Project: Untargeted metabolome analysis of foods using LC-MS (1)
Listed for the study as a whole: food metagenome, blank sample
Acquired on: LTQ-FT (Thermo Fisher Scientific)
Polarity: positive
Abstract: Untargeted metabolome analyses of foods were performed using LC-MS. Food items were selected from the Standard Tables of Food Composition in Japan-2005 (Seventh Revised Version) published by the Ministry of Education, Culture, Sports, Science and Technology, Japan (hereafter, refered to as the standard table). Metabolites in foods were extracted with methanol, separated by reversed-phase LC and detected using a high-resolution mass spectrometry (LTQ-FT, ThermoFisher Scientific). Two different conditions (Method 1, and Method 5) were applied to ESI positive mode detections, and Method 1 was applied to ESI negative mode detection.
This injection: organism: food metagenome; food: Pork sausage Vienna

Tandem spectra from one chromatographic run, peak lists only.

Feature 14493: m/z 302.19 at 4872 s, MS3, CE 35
109.931 (37)
134.869 (207)
180.071 (200)
183.082 (58)
185.166 (24)
187.153 (70)
188.977 (111)
201.042 (44)
213.138 (544)
231.160 (999)
242.292 (34)
254.331 (45)
272.341 (96)

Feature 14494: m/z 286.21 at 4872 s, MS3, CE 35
201.011 (999)

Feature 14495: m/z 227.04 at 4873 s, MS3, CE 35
140.940 (29)
169.011 (236)
197.064 (719)
199.091 (999)
209.064 (91)

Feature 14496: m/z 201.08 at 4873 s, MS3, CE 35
78.801 (36)
122.653 (77)
135.124 (326)
143.095 (217)
146.959 (40)
158.990 (176)
171.149 (999)
172.924 (402)
175.608 (76)

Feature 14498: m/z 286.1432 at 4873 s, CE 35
135.071 (21)
201.044 (999)

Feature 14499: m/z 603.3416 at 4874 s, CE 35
284.201 (35)
302.271 (999)
369.266 (26)
500.290 (21)
585.248 (58)

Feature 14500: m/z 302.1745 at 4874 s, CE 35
135.021 (366)
135.879 (143)
180.149 (160)
181.150 (195)
187.183 (61)
188.076 (38)
189.987 (47)
201.244 (57)
202.109 (65)
213.069 (410)
214.183 (451)
231.119 (688)
232.061 (999)
273.085 (55)

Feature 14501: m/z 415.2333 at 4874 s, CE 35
302.281 (999)
329.221 (31)
355.333 (63)
396.427 (23)
397.149 (32)

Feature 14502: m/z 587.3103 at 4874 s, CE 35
200.996 (34)
286.139 (999)
302.304 (22)
314.120 (25)
420.492 (24)
439.360 (61)
502.206 (505)
555.977 (32)
569.316 (70)

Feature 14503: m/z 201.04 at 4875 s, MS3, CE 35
114.909 (247)
142.920 (814)
159.010 (157)
171.012 (999)
173.063 (577)

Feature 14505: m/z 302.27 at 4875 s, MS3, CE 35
110.081 (24)
134.963 (283)
139.776 (23)
149.105 (21)
153.971 (37)
180.205 (174)
187.244 (24)
189.175 (54)
201.092 (44)
213.195 (660)
231.111 (999)
272.289 (79)

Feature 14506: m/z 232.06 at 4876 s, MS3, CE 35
184.155 (45)
186.933 (21)
188.132 (66)
201.977 (77)
204.074 (76)
214.112 (999)

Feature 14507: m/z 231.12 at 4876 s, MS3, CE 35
148.964 (26)
185.146 (30)
187.064 (99)
201.062 (151)
213.142 (999)

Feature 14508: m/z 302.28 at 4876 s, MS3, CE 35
98.002 (62)
135.007 (214)
148.985 (58)
180.184 (222)
188.834 (51)
201.192 (82)
203.118 (30)
213.231 (441)
231.096 (999)
272.230 (155)
284.129 (21)

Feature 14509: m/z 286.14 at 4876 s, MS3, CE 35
201.063 (999)

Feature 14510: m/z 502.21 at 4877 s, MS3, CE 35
194.520 (34)
272.588 (41)
286.251 (48)
295.147 (21)
302.147 (21)
335.268 (999)
416.538 (22)
417.236 (209)

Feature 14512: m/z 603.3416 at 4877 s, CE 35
302.208 (999)
585.224 (40)

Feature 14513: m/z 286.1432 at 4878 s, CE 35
135.054 (21)
201.089 (999)

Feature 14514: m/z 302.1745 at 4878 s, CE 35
135.015 (227)
135.972 (126)
180.012 (116)
181.136 (169)
187.196 (44)
188.071 (42)
190.075 (38)
201.101 (69)
202.174 (80)
213.089 (197)
214.163 (389)
231.017 (469)
232.037 (999)
273.257 (76)

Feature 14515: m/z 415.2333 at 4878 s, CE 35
302.171 (999)
397.180 (26)

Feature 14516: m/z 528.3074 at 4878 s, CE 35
387.322 (999)
510.303 (52)

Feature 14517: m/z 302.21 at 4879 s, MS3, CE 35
109.969 (23)
134.998 (394)
140.139 (26)
180.141 (218)
183.063 (29)
187.052 (76)
189.023 (36)
201.104 (90)
213.061 (475)
215.061 (25)
231.084 (999)
272.237 (71)

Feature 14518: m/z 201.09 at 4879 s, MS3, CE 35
114.976 (209)
116.687 (22)
143.023 (636)
158.916 (197)
171.062 (999)
172.967 (630)

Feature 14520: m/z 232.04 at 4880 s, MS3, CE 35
188.226 (80)
190.102 (25)
202.060 (91)
204.119 (34)
214.055 (999)

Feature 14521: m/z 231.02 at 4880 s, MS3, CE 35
148.842 (24)
183.033 (52)
187.049 (140)
188.914 (23)
200.981 (44)
203.090 (59)
213.056 (999)

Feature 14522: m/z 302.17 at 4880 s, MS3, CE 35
109.396 (116)
135.013 (402)
183.203 (202)
187.114 (53)
189.030 (82)
201.148 (61)
203.158 (42)
213.095 (758)
213.715 (320)
231.023 (999)
254.285 (154)

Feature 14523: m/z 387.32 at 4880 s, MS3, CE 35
118.950 (374)
129.002 (453)
131.058 (386)
133.042 (424)
141.076 (781)
143.109 (681)
147.017 (592)
159.015 (999)
169.136 (406)
171.027 (483)
173.146 (643)
183.026 (423)
185.154 (737)
199.171 (585)

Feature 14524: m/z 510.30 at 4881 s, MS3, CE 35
155.141 (95)
185.226 (75)
227.263 (159)
229.111 (999)
245.994 (70)
295.195 (310)
312.947 (888)
356.326 (615)
425.283 (222)
467.234 (879)
482.722 (209)
492.148 (274)

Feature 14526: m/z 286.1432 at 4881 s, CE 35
135.008 (22)
200.995 (999)

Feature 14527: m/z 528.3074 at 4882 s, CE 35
387.291 (999)
510.390 (57)
